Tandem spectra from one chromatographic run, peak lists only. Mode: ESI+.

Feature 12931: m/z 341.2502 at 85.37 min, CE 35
strong (>30%): 323.299
medium (5-30%): 121.080 135.099 231.211 247.192

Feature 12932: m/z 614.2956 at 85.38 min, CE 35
strong (>30%): 537.291 551.357 585.381 591.201 593.909 595.608 596.521
medium (5-30%): 333.317 413.730 415.499 456.550 482.407 514.418 539.560 544.115 553.513 554.307 555.294 556.171 567.531 568.339 570.630 571.969 572.600 581.657 582.381 597.423 598.874

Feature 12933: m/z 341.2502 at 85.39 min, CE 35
strong (>30%): 324.396 325.366
medium (5-30%): 307.369

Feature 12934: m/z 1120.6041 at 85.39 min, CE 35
strong (>30%): 369.373 993.028 1085.090 1101.967
medium (5-30%): 788.142 990.220 1003.068 1030.084 1031.945 1035.493 1060.501 1106.128 1115.574 1117.887

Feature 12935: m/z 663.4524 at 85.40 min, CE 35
strong (>30%): 552.512 553.352 608.496 609.447
medium (5-30%): 551.578 607.719 646.969 647.786

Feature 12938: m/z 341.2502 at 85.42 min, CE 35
strong (>30%): 323.283
medium (5-30%): 121.052 135.117 231.108 247.224

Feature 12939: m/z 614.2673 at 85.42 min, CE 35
strong (>30%): 374.916 383.349 556.342 568.263 578.198 595.558 596.727
medium (5-30%): 229.127 238.085 329.359 349.732 354.383 359.364 362.755 400.654 439.715 441.043 445.244 451.383 456.284 471.738 475.726 539.320 554.962 570.289 587.392 590.808 598.167

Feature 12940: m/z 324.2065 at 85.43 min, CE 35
strong (>30%): 268.152

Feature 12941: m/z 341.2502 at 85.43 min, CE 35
strong (>30%): 325.300
medium (5-30%): 307.339 324.318
weak (<5%): 314.307

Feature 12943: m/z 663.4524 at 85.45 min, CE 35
strong (>30%): 551.316 607.348 608.459
medium (5-30%): 495.306 552.329
weak (<5%): 496.322

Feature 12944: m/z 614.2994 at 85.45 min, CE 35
strong (>30%): 333.387 525.702 568.135 569.276 577.614 595.687 596.530 597.332 605.921
medium (5-30%): 250.902 264.927 269.189 311.248 325.131 331.245 337.319 367.357 394.264 469.358 483.805 502.915 513.293 518.609 524.295 563.811 581.666 586.880 599.152

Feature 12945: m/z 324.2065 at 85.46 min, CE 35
strong (>30%): 268.154

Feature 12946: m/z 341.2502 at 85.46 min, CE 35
strong (>30%): 325.264
medium (5-30%): 307.240 324.391

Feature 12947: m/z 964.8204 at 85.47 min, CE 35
strong (>30%): 431.681 929.003 937.857 946.343 947.167
medium (5-30%): 361.306 433.394 452.542 500.556 514.819 560.286 577.510 682.325 686.068 713.628 724.567 746.215 808.160 810.953 887.720 892.403 905.894 908.294 910.057 918.445 941.014 949.154 953.673

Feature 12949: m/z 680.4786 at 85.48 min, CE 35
strong (>30%): 662.080 663.029
medium (5-30%): 310.244 341.211 378.464 407.333 423.354 424.217 427.437 442.137 470.167 480.760 509.458 565.905 568.003 588.410 610.151 619.661 621.549 623.386 634.166 635.279 636.162 637.484 644.217 659.454 664.166 670.861

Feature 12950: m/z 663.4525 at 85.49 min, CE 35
strong (>30%): 551.302 552.448 607.406 608.376
medium (5-30%): 495.332
weak (<5%): 496.438

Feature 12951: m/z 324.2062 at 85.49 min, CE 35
strong (>30%): 268.128

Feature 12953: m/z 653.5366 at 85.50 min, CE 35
strong (>30%): 635.629
medium (5-30%): 634.940
weak (<5%): 403.389 442.964

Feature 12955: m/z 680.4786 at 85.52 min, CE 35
strong (>30%): 631.148 633.947 648.846 661.652 662.667
medium (5-30%): 293.306 299.280 341.137 348.383 374.024 379.183 462.209 495.280 500.273 509.538 522.761 529.538 538.839 556.015 587.330 605.340 618.391 621.604 644.367 645.588 651.766 663.467 665.484

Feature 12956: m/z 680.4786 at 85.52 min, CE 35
strong (>30%): 309.307 337.192 479.526 577.494 595.281 621.571 625.150 634.939 646.489 662.520 663.597 664.503 669.145
medium (5-30%): 298.356 371.439 383.185 451.309 464.019 507.499 508.831 521.658 549.789 571.486 583.882 618.703 637.415 641.089 671.453

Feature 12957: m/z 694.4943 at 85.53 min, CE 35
strong (>30%): 663.407 664.401
medium (5-30%): 608.563 677.437

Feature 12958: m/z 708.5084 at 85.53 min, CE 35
strong (>30%): 663.369 664.434
medium (5-30%): 607.330 608.427 691.799
weak (<5%): 691.006

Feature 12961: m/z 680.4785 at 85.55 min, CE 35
strong (>30%): 507.508 594.572 651.153 661.854 662.511
medium (5-30%): 310.842 367.378 395.407 429.225 451.535 492.414 508.621 511.725 529.677 532.442 561.042 566.091 613.074 622.097 623.449 627.310 634.214 636.770 644.865 647.865 653.083 657.418 663.547

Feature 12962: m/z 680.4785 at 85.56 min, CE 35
strong (>30%): 621.154 634.982 663.434
medium (5-30%): 337.387 423.411 433.260 458.820 462.262 489.168 544.303 546.794 549.566 565.629 567.357 627.272 641.155 643.865 645.437 649.089 650.514 662.436 664.679 665.609 672.417
weak (<5%): 349.367 389.219 560.884

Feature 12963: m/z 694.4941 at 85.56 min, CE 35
strong (>30%): 663.488
medium (5-30%): 607.476

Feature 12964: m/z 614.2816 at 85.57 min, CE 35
strong (>30%): 567.644 595.410 596.303
medium (5-30%): 297.185 325.322 333.386 367.178 384.433 397.194 411.246 416.289 436.221 439.877 461.915 464.758 484.567 497.552 515.365 528.509 533.459 547.273 553.657 554.519 560.200 578.346 579.937 586.904 597.424

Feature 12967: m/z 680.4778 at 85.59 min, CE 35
strong (>30%): 616.834 645.458 663.117
medium (5-30%): 295.333 355.160 361.215 393.374 407.370 412.273 418.301 465.718 490.716 495.440 525.522 537.533 579.534 594.716 619.574 622.636 623.953 628.033 635.354 636.852 640.119 644.463 649.557 651.342 663.960

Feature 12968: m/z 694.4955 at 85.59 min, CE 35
strong (>30%): 663.437
medium (5-30%): 607.490

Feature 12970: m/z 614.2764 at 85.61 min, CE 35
strong (>30%): 351.222 525.450 595.646 596.456
medium (5-30%): 299.229 359.356 373.340 380.435 429.464 441.421 446.771 491.969 503.419 507.772 515.568 542.377 547.000 555.446 558.399 568.683 570.352 573.214 581.548 582.516 583.421 590.680 597.552 605.715

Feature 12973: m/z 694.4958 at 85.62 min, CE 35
strong (>30%): 663.386
medium (5-30%): 607.342

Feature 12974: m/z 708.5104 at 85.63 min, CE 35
strong (>30%): 663.389
medium (5-30%): 607.467
weak (<5%): 690.717

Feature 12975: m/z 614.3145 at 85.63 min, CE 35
strong (>30%): 409.369 483.364 567.348 595.419 596.363 597.262 612.763
medium (5-30%): 273.231 276.068 300.245 311.386 331.378 366.982 411.460 425.427 427.086 462.560 474.738 499.235 500.409 527.511 539.312 556.394 566.495 568.224 573.276 582.008 609.728

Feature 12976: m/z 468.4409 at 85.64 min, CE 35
strong (>30%): 368.379
medium (5-30%): 311.375 328.314
weak (<5%): 450.352

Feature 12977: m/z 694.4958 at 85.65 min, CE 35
strong (>30%): 663.353 664.414
medium (5-30%): 608.433
weak (<5%): 607.509 677.547

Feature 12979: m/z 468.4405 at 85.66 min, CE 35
strong (>30%): 368.455
medium (5-30%): 328.395

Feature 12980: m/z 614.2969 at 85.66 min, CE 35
strong (>30%): 595.462 596.224 597.341 604.497
medium (5-30%): 265.212 352.838 454.122 466.381 489.584 509.651 517.837 518.701 521.547 525.237 526.298 539.534 543.536 551.387 554.115 555.452 557.728 567.410 568.956 570.447 571.552 576.524 578.412 586.467

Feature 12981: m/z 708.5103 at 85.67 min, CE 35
strong (>30%): 663.536
medium (5-30%): 607.448

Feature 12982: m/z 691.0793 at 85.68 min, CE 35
strong (>30%): 622.247 644.607 654.139 672.581 673.505
medium (5-30%): 271.016 346.351 364.664 401.318 429.413 441.132 472.718 475.369 504.376 542.104 563.429 568.102 575.921 591.385 615.439 617.379 618.565 635.213 641.492 645.617 648.505 659.399 668.684

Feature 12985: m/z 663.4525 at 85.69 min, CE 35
strong (>30%): 551.407 607.362
medium (5-30%): 495.438

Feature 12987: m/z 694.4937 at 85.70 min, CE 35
strong (>30%): 663.381 664.458
medium (5-30%): 607.395 608.497
weak (<5%): 677.682

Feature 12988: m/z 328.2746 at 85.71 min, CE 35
strong (>30%): 310.278
weak (<5%): 214.124 228.174 292.321

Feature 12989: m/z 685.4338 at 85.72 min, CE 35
strong (>30%): 667.138
medium (5-30%): 205.024 207.129 383.146 389.942 395.455 411.108 427.521 432.379 441.471 452.388 501.575 509.445 512.453 520.407 555.572 571.758 600.544 617.561 625.458 639.541 649.364 650.188 661.116 667.867 668.472 675.670 676.352

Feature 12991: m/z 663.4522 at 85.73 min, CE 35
strong (>30%): 551.323 607.326
medium (5-30%): 495.385

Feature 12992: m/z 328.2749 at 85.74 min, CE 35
strong (>30%): 310.295
medium (5-30%): 250.289 309.215
weak (<5%): 228.190

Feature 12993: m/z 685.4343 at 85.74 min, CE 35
strong (>30%): 559.489 639.441 667.121
medium (5-30%): 207.954 314.663 316.776 371.103 391.276 401.311 404.954 437.847 456.852 469.025 479.763 520.529 524.943 555.373 575.058 580.764 597.472 620.429 625.674 640.920 641.822 644.278 648.970 654.025 668.100

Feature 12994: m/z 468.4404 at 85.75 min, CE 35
strong (>30%): 368.412
medium (5-30%): 311.337 312.383 328.332
weak (<5%): 412.380

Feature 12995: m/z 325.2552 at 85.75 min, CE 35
strong (>30%): 269.185 307.224
medium (5-30%): 157.110 247.167 268.127

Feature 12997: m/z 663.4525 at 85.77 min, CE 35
strong (>30%): 551.335 607.460
medium (5-30%): 495.438

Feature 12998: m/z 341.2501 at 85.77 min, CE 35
strong (>30%): 323.300
medium (5-30%): 121.074 135.085 231.191 247.284

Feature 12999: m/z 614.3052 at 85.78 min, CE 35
strong (>30%): 595.588 596.486
medium (5-30%): 245.800 295.130 311.379 357.223 406.994 423.724 427.302 431.204 443.351 467.198 519.991 541.489 542.274 551.610 554.614 555.978 558.533 567.764 572.983 577.745 578.946 581.429 585.191 591.704 597.388 605.129

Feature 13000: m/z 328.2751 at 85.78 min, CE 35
strong (>30%): 310.327
medium (5-30%): 250.171 282.237 309.333
weak (<5%): 292.315 311.328

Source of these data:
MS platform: LTQ-FT (Thermo Fisher Scientific)
Sample: blank injection
Title: LC-MS analysis of parsley
